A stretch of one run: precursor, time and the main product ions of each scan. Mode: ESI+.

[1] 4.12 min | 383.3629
m/z (Th)	RelativeIntensity (%)
59.0626	100
383.3633	21
365.3196	10
107.0464	3
322.9817	2

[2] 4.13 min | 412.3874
m/z (Th)	RelativeIntensity (%)
412.3821	100
59.0631	94
218.0200	46
217.0164	40
232.9795	29
250.9924	21
352.0274	20
88.0772	19
292.9937	16
293.0063	14
352.0493	8
395.3811	5
149.0227	3

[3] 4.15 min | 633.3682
m/z (Th)	RelativeIntensity (%)
195.0358	100
633.3610	30
116.9695	10
439.3356	9
616.3668	5
598.4764	3
59.0626	3
134.9888	2

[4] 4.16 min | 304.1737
m/z (Th)	RelativeIntensity (%)
113.0599	100
287.1458	35
304.1730	22
69.0350	5
218.9407	3
199.1648	3

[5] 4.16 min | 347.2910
m/z (Th)	RelativeIntensity (%)
347.2960	100
237.0977	12
195.0397	11
237.0786	6
116.9675	4
111.0896	3
116.9739	1
59.0630	1

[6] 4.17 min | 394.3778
m/z (Th)	RelativeIntensity (%)
59.0633	100
195.1221	76
377.3168	43
293.0033	31
150.0248	25
232.9776	25
232.9935	18
149.0255	17
335.0663	17
133.0811	16
168.0379	12
152.0344	11
151.0242	9
293.0198	8
71.0894	4
133.0923	3

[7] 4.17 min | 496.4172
m/z (Th)	RelativeIntensity (%)
496.4172	100
184.0743	46
461.3885	39
283.1704	35
461.4047	26
419.3419	22
479.3797	16
391.3269	14
133.0826	14
414.2621	12
283.1953	10
221.1315	9
391.3115	9
205.1171	8
104.1051	6
413.2717	6
177.1079	6
153.0555	5
89.0633	4
57.0729	2

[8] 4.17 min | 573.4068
m/z (Th)	RelativeIntensity (%)
573.4086	100
161.1309	22
59.0638	19
195.0376	13
439.2479	8
119.0869	8
411.1770	8
133.1024	7
305.1725	6
513.3229	3
237.0879	2
513.2916	2
175.1048	1
263.1194	1

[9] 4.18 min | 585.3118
m/z (Th)	RelativeIntensity (%)
195.0359	100
585.3090	17
116.9689	10
423.3102	6
550.4250	2

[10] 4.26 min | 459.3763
m/z (Th)	RelativeIntensity (%)
59.0638	100
325.2363	27
417.1859	11
338.9579	5
69.0503	5

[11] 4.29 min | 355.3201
m/z (Th)	RelativeIntensity (%)
338.3401	100
103.0733	13
256.2602	10
59.0511	10
234.9176	10
190.9096	6
176.1372	5
295.1896	4
165.0753	3

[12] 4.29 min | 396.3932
m/z (Th)	RelativeIntensity (%)
59.0629	100
149.0237	70
396.3922	48
379.2140	29
101.0622	12
249.0804	6
261.1524	4
123.1141	3
119.0809	3
261.1395	3
57.0711	3

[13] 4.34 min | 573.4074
m/z (Th)	RelativeIntensity (%)
573.4118	100
513.3057	21
59.0632	20
323.2268	10
195.0443	7
161.1303	5
119.0890	4
515.2571	4
425.2251	3
342.3103	2
515.2106	1
116.9677	1

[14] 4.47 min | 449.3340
m/z (Th)	RelativeIntensity (%)
449.3348	100
59.0634	94
116.9620	3
431.3893	2

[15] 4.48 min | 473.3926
m/z (Th)	RelativeIntensity (%)
59.0628	100
473.3914	75
195.0365	33
279.0918	21
237.0871	18
116.9688	13
455.2654	8
413.2631	4
201.0464	4
455.3859	3
200.1079	2
413.3234	2

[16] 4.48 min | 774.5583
m/z (Th)	RelativeIntensity (%)
774.5571	100
756.5493	49
184.0723	21
711.4284	2
711.4462	1

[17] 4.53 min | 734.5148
m/z (Th)	RelativeIntensity (%)
734.5211	100
717.4926	50
699.4869	15
672.2799	8
681.4568	8
616.1654	8
184.0737	7
419.2349	7
403.2565	6
401.2304	6
732.1996	6
243.2143	6
437.2366	5
279.2347	5
356.9824	4
421.2618	4
439.2749	4
383.2112	4
401.2656	3
159.0338	3
419.2538	3
630.7762	3

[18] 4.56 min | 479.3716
m/z (Th)	RelativeIntensity (%)
479.3689	100
419.3439	28
461.3585	19
417.3755	17
372.1004	16
356.0740	12
419.3640	12
438.3157	12
223.0685	11
153.0542	10
221.0862	9
443.3605	7
281.0481	7
355.0675	6
339.3398	6
314.9891	6
297.0826	6
429.3696	5
356.0515	5
165.0937	4
279.1950	4
209.1171	4

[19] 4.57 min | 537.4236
m/z (Th)	RelativeIntensity (%)
537.4273	100
59.0630	18
239.0072	17
386.2881	16
195.0342	14
200.0369	13
441.2857	11
342.0125	10
281.0523	7
200.0504	6
376.2917	5
520.3679	3
504.1225	3
148.0697	2

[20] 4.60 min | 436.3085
m/z (Th)	RelativeIntensity (%)
436.3108	100
376.2859	57
394.3021	11
374.2723	6
98.9761	4
418.3373	3
324.2260	3
153.0526	3
419.3190	3
295.1960	3
296.1972	3
282.1845	2
377.2809	2
337.2289	2
352.2545	2
149.0211	2
370.2388	2
292.1944	2
207.1341	1
366.2711	1
254.1453	1
147.1156	1

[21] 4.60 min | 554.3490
m/z (Th)	RelativeIntensity (%)
217.0177	100
554.3506	26
371.1008	6
360.3234	6
355.0667	3

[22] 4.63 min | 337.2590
m/z (Th)	RelativeIntensity (%)
279.0924	100
201.0481	21
59.0633	21
277.0293	10
321.3120	4
232.9819	4

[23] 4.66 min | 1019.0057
m/z (Th)	RelativeIntensity (%)
344.3496	100
681.6752	70
1019.0046	12
343.3460	6
680.3603	3

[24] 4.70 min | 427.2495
m/z (Th)	RelativeIntensity (%)
427.2498	100
179.0011	21
164.9854	11
247.0629	9
194.9962	6
180.9805	4
261.0789	3
329.1391	2
263.0574	2
184.0736	1
265.0744	1
197.0107	1
196.9745	1
192.9809	1
279.0902	1
210.9915	1

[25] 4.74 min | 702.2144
m/z (Th)	RelativeIntensity (%)
702.2142	100
371.0950	70
429.0909	49
355.0703	46
445.1187	46
341.0122	28
281.0536	23
643.2877	21
519.1344	19
667.1663	16
223.0673	16
266.9964	10
207.0354	9
299.0543	9
297.0842	8
503.1165	6
281.0419	5
149.0458	4
147.0703	4
341.0427	3
463.1320	2

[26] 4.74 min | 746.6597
m/z (Th)	RelativeIntensity (%)
409.3269	100
360.3182	38
746.6573	18
360.3385	7
184.0734	7
729.4963	5
125.1065	4
729.5439	3
693.4597	3
271.2084	3
693.5098	2

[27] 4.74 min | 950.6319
m/z (Th)	RelativeIntensity (%)
950.6282	100
765.4182	16
259.1696	14
709.3542	12
691.3422	9
859.5213	8
803.4782	8
747.4104	8
821.4727	8
621.3103	8
915.5834	7
599.3486	6
543.2883	5
821.5018	5
933.5931	3
877.5411	3
897.6027	2
785.4447	2
841.5043	2
897.5645	2
639.4292	1
841.5490	1

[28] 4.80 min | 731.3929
m/z (Th)	RelativeIntensity (%)
731.3907	100
111.0917	87
713.4844	16
184.0723	7
643.2902	4
646.2950	2
696.5477	2
646.3191	2

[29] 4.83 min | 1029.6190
m/z (Th)	RelativeIntensity (%)
643.2881	100
1029.6285	36
622.3133	12
621.3079	9
639.3376	4
638.3337	3
409.3303	2

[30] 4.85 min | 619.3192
m/z (Th)	RelativeIntensity (%)
566.4553	100
584.4678	11
59.0623	4

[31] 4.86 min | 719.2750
m/z (Th)	RelativeIntensity (%)
719.2758	100
184.0738	12
659.2537	4
385.1234	2
677.2556	2
701.5743	1
463.3279	1
367.0930	1
367.1133	1
701.5543	1
659.2853	1
421.2519	1
717.2601	1
661.5170	1
543.4775	1

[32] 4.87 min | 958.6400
m/z (Th)	RelativeIntensity (%)
621.3074	100
958.6434	48
565.2453	10
509.1863	9
338.3415	7
335.1806	3
453.1160	3

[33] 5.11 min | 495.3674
m/z (Th)	RelativeIntensity (%)
419.3490	100
153.0531	22
125.0598	10
381.3333	9
374.9911	8
392.9982	5
195.0377	4
59.0648	4
391.3563	4
413.2664	4
375.3190	3
165.0916	3
259.0704	3
169.0502	3
279.2021	3
363.3229	3
435.3569	3
321.2534	2
390.9666	2
345.3169	2

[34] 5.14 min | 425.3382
m/z (Th)	RelativeIntensity (%)
425.3388	100
59.0626	10
366.3724	6
284.2935	3
408.3427	3
133.0872	1
240.1492	1
365.1973	1
365.1272	1
363.0294	1
365.2769	1
154.0027	1
239.1485	1
134.0913	1
217.0220	1
195.0294	1
407.3376	1
112.9217	1
60.0679	1

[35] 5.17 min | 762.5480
m/z (Th)	RelativeIntensity (%)
762.5530	100
745.5249	44
727.5092	16
184.0753	9
445.2590	8
305.2456	6
447.2715	4
281.2517	4
709.5999	3
709.4998	3
287.2343	3
463.2697	3
709.5618	3
265.2521	3
745.4654	2
185.0836	2
427.2526	2
159.0237	2
621.4946	2
307.2630	2
421.2587	2
700.2615	1

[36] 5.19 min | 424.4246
m/z (Th)	RelativeIntensity (%)
59.0631	100
424.4276	99
239.1475	9
357.2411	5
407.3383	2
89.0607	2

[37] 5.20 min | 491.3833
m/z (Th)	RelativeIntensity (%)
491.3834	100
59.0629	37
456.3752	11
456.3574	6
100.1101	2

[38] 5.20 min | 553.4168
m/z (Th)	RelativeIntensity (%)
553.4173	100
59.0633	34
279.2303	11
195.0326	9
536.3413	4

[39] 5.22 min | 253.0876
m/z (Th)	RelativeIntensity (%)
195.0371	100
116.9684	62
59.0635	36
253.0900	8
134.9792	5
114.9530	2

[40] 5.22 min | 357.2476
m/z (Th)	RelativeIntensity (%)
357.2482	100
162.9454	29
348.2466	25
236.2330	15
136.9307	11
284.2675	10
118.9228	8
264.2804	5
348.2289	4
86.0990	4
184.0748	4
222.0252	4
214.9548	3
180.9612	3
217.0156	3
98.9752	2
104.1071	2
340.3489	2
59.0614	1
340.3640	1

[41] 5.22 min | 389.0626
m/z (Th)	RelativeIntensity (%)
195.0362	100
116.9686	27
371.0540	20
389.0662	7
134.9787	4

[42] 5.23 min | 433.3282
m/z (Th)	RelativeIntensity (%)
149.0228	100
275.1600	72
71.0878	39
195.0359	29
85.1030	27
127.1501	26
416.2411	15
238.9933	14
155.0675	9
217.0197	8
57.0725	8
116.9736	6
57.0779	5
289.1786	5

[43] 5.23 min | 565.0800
m/z (Th)	RelativeIntensity (%)
371.0531	100
195.0353	25
329.0070	12
565.0791	9
310.9961	5
116.9696	4
268.9489	4

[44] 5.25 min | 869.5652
m/z (Th)	RelativeIntensity (%)
675.5397	100
184.0732	26
869.5734	26
657.5308	3

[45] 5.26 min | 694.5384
m/z (Th)	RelativeIntensity (%)
579.5286	100
458.4196	16
474.4705	14
677.4548	4
664.9713	3
407.2553	3
253.2497	3
677.3978	3
659.5403	3
577.7113	3
448.7874	2
184.0634	2

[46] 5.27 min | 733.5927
m/z (Th)	RelativeIntensity (%)
675.5395	100
184.0732	40
733.5845	36

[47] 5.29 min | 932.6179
m/z (Th)	RelativeIntensity (%)
259.1683	100
932.6201	82
915.5873	67
859.5289	32
897.5861	27
803.4673	19
841.5374	10
841.5002	7
599.4988	5
203.1075	3
637.4104	2
785.4467	2
313.2749	2
803.4996	2

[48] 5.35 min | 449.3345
m/z (Th)	RelativeIntensity (%)
449.3387	100
59.0629	95
419.2389	31
195.0351	21
197.0410	12
196.0394	7
116.9658	4
165.0925	4
166.0932	2
73.0488	2

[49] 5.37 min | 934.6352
m/z (Th)	RelativeIntensity (%)
934.6357	100
749.4213	26
693.3602	16
527.2970	14
637.2974	12
731.4086	11
471.2341	8
581.2343	8
805.4842	8
675.3502	7
415.1735	6
619.2880	4
563.2230	4
861.5458	3
639.4236	3
583.3578	3
787.4720	2
843.5354	2
917.6089	1
899.6049	1
899.5779	1
931.6455	1

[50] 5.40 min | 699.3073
m/z (Th)	RelativeIntensity (%)
184.0724	100
516.4601	50
195.0393	31
59.0607	17

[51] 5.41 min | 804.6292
m/z (Th)	RelativeIntensity (%)
733.5721	100
751.5826	85
184.0723	29
787.5981	28
769.6019	23
777.2726	8
337.2740	6
379.2943	5
715.5569	5
185.0764	4
786.5946	4
742.5112	4
453.3310	4
471.3358	3
621.4818	3
786.6833	3
723.5264	2
507.3770	2
471.3552	2
746.4836	2

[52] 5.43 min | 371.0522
m/z (Th)	RelativeIntensity (%)
371.0546	100
195.0352	80
116.9683	31
162.9456	19
329.0023	17
59.0634	16
361.7530	11
353.0509	11
310.9984	9
353.0327	8
118.9846	7
311.0126	6
263.2564	6
232.9803	5
262.2530	5
268.9469	5
268.2698	5
86.0990	5
134.9770	4
293.0115	4
136.9287	3
222.0235	3

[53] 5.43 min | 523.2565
m/z (Th)	RelativeIntensity (%)
523.2566	100
159.0816	51
215.0832	16
159.0229	14
488.3861	11
107.0495	11
131.0861	9
144.0575	8
506.3831	6
253.1246	4
429.0052	4
145.0638	4
117.0680	3
404.3574	3
131.0613	2
160.0899	2

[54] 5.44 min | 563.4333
m/z (Th)	RelativeIntensity (%)
563.4327	100
503.4090	26
59.0601	13
59.0662	6
219.1110	4
369.2849	3

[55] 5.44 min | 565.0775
m/z (Th)	RelativeIntensity (%)
371.0528	100
195.0354	24
329.0107	11
565.0717	10
310.9954	6
116.9663	4
295.0045	3
353.0497	3
268.9449	3

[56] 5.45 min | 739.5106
m/z (Th)	RelativeIntensity (%)
722.5186	100
739.5062	77
704.5234	26
503.2955	16
423.2702	11
444.2234	10
264.2357	8
246.2254	7
263.2352	6
681.4592	6
680.4317	6
680.4526	6
349.2755	6
266.2480	5
404.2397	4
149.1317	3
546.4739	3
546.4971	3
480.3847	3
184.0701	3
704.4978	3
162.9553	3

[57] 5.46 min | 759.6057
m/z (Th)	RelativeIntensity (%)
701.5591	100
184.0732	86
185.0764	11
724.5433	5
371.0557	4
699.5587	4
723.5656	3
699.5270	3
86.0976	2

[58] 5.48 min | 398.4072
m/z (Th)	RelativeIntensity (%)
59.0638	100
398.4108	38
340.3499	20
381.3568	10
353.3648	6
149.0273	4
381.2962	3

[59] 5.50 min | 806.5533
m/z (Th)	RelativeIntensity (%)
806.5504	100
661.4633	23
184.0739	21
537.3325	2
760.5329	2
660.4519	2
550.3362	2
606.4064	2
185.0780	1
222.0847	1
771.4340	1
550.3737	1
621.4349	1
650.4542	1
650.4220	1
354.1426	1
564.3502	1
748.5402	1
803.9980	1
341.1223	1
690.4863	1
522.3411	1

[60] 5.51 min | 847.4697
m/z (Th)	RelativeIntensity (%)
847.4642	100
195.0357	76
116.9681	6
401.1983	5
184.0707	4
787.5063	2
664.6067	2

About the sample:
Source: Homo sapiens
Study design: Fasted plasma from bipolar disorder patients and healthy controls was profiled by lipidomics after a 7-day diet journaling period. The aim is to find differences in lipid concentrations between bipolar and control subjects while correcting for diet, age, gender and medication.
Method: positive mode QTOF
Clinical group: bipolar disorder (type I)
Material: fasted plasma
Study: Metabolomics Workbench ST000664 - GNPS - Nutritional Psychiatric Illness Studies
